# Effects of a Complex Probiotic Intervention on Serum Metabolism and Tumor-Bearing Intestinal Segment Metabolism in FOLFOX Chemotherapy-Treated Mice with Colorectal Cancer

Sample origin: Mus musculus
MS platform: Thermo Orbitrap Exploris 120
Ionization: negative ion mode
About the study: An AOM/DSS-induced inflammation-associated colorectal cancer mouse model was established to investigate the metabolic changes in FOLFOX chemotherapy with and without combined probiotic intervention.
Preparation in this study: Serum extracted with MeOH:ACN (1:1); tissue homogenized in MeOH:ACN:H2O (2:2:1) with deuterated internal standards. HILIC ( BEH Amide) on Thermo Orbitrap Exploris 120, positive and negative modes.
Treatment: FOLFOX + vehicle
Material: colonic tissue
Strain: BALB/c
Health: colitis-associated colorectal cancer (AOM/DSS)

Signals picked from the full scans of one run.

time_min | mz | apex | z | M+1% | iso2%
4.10 | 287.016 | 8.5e5 | 1 | 8 | -
4.10 | 258.985 | 6.7e5 | - | - | -
4.10 | 322.043 | 6.2e5 | 1 | 11 | -
4.10 | 236.987 | 4.8e5 | - | - | -
4.10 | 298.032 | 3.9e5 | - | - | -
4.10 | 154.062 | 3.6e5 | - | - | -
4.10 | 334.124 | 2.3e5 | - | - | -
4.10 | 246.967 | 2.1e5 | - | - | -
4.10 | 143.991 | 2.0e5 | - | - | -
4.10 | 250.993 | 1.9e5 | - | - | -
4.10 | 341.003 | 1.5e5 | - | - | -
4.11 | 171.006 | 1.2e6 | - | - | -
4.11 | 613.138 | 9.0e5 | - | - | -
4.11 | 487.096 | 6.7e5 | - | - | -
4.11 | 147.029 | 3.1e5 | - | - | -
4.11 | 261.001 | 2.5e5 | - | - | -
4.11 | 429.090 | 2.0e5 | - | - | -
4.12 | 306.075 | 7.5e5 | - | - | -
4.12 | 399.008 | 3.1e5 | - | - | -
4.12 | 136.964 | 3.0e5 | - | - | -
4.12 | 154.974 | 2.4e5 | - | - | -
4.13 | 566.122 | 1.5e6 | 1 | 26 | 11
4.13 | 303.082 | 1.0e6 | - | - | -
4.13 | 216.135 | 7.4e5 | 1 | 10 | -
4.13 | 319.006 | 4.2e5 | - | - | -
4.13 | 326.978 | 2.7e5 | - | - | -
4.13 | 588.104 | 2.7e5 | 1 | 24 | -
4.13 | 306.988 | 2.1e5 | - | - | -
4.13 | 348.959 | 1.8e5 | - | - | -
4.13 | 305.044 | 1.7e5 | - | - | -
4.13 | 282.557 | 1.7e5 | - | - | -
4.13 | 216.957 | 1.5e5 | - | - | -
4.14 | 138.980 | 1.6e6 | - | - | -
4.14 | 604.207 | 1.2e6 | 1 | 26 | -
4.14 | 210.991 | 7.2e5 | - | - | -
4.14 | 311.014 | 5.9e5 | 1 | 9 | -
4.14 | 607.182 | 5.8e5 | 1 | 25 | -
4.14 | 312.058 | 4.3e5 | - | - | -
4.14 | 634.182 | 3.8e5 | 1 | 25 | -
4.14 | 225.062 | 3.7e5 | - | - | -
4.14 | 211.000 | 3.5e5 | - | - | -
4.14 | 443.139 | 3.0e5 | - | - | -
4.14 | 459.030 | 2.9e5 | - | - | -
4.14 | 544.187 | 2.4e5 | - | - | -
4.14 | 642.155 | 2.3e5 | - | - | -
4.14 | 313.988 | 2.1e5 | - | - | -
4.14 | 368.998 | 2.0e5 | - | - | -
4.14 | 525.142 | 1.7e5 | - | - | -
4.14 | 318.071 | 1.6e5 | - | - | -
4.14 | 326.988 | 1.6e5 | - | - | -
4.14 | 774.205 | 1.5e5 | - | - | -
4.15 | 246.061 | 1.4e6 | - | - | -
4.15 | 323.027 | 1.3e6 | 1 | 10 | -
4.15 | 429.054 | 1.1e6 | - | - | -
4.15 | 459.064 | 7.8e5 | - | - | -
4.15 | 565.046 | 7.3e5 | 1 | 16 | -
4.15 | 228.051 | 6.7e5 | - | - | -
4.15 | 519.085 | 5.8e5 | - | - | -
4.15 | 260.040 | 5.4e5 | - | - | -
4.15 | 547.119 | 4.9e5 | - | - | -
4.15 | 311.049 | 4.5e5 | - | - | -
4.15 | 291.082 | 3.8e5 | - | - | -
4.15 | 298.069 | 2.7e5 | - | - | -
4.15 | 329.029 | 1.8e5 | - | - | -
4.15 | 461.081 | 1.7e5 | - | - | -
4.15 | 401.059 | 1.5e5 | - | - | -
4.17 | 241.001 | 6.2e5 | 1 | 22 | -
4.17 | 236.023 | 5.5e5 | 1 | 13 | -
4.17 | 232.129 | 3.2e5 | - | - | -
4.18 | 175.024 | 1.3e6 | - | - | -
4.18 | 218.030 | 5.8e5 | - | - | -
4.18 | 359.063 | 5.5e5 | - | - | -
4.18 | 259.140 | 2.6e5 | - | - | -
4.18 | 157.014 | 2.2e5 | - | - | -
4.18 | 375.037 | 1.9e5 | - | - | -
4.18 | 435.047 | 1.8e5 | - | - | -
4.18 | 262.056 | 1.6e5 | - | - | -
4.19 | 445.052 | 1.4e6 | - | - | -
4.19 | 244.022 | 4.3e5 | - | - | -
4.19 | 361.065 | 3.1e5 | - | - | -
4.19 | 467.033 | 2.4e5 | - | - | -
4.19 | 226.011 | 1.8e5 | - | - | -
4.19 | 382.051 | 1.7e5 | - | - | -
4.19 | 301.162 | 1.7e5 | - | - | -
4.19 | 230.125 | 1.6e5 | - | - | -
4.20 | 354.060 | 1.8e6 | 1 | 13 | -
4.20 | 446.070 | 5.6e5 | - | - | -
4.20 | 232.045 | 2.8e5 | - | - | -
4.20 | 426.160 | 2.3e5 | - | - | -
4.20 | 376.042 | 2.3e5 | - | - | -
4.20 | 101.980 | 1.7e5 | - | - | -
4.20 | 237.007 | 1.5e5 | - | - | -
4.21 | 369.020 | 5.3e5 | 1 | 11 | -
4.21 | 250.038 | 2.8e5 | - | - | -
4.21 | 243.027 | 2.2e5 | - | - | -
4.21 | 281.978 | 1.6e5 | - | - | -
4.21 | 396.053 | 1.6e5 | - | - | -
4.22 | 254.014 | 8.1e5 | 1 | 8 | -
4.22 | 194.905 | 7.2e5 | - | - | -
4.22 | 282.974 | 5.9e5 | - | - | -
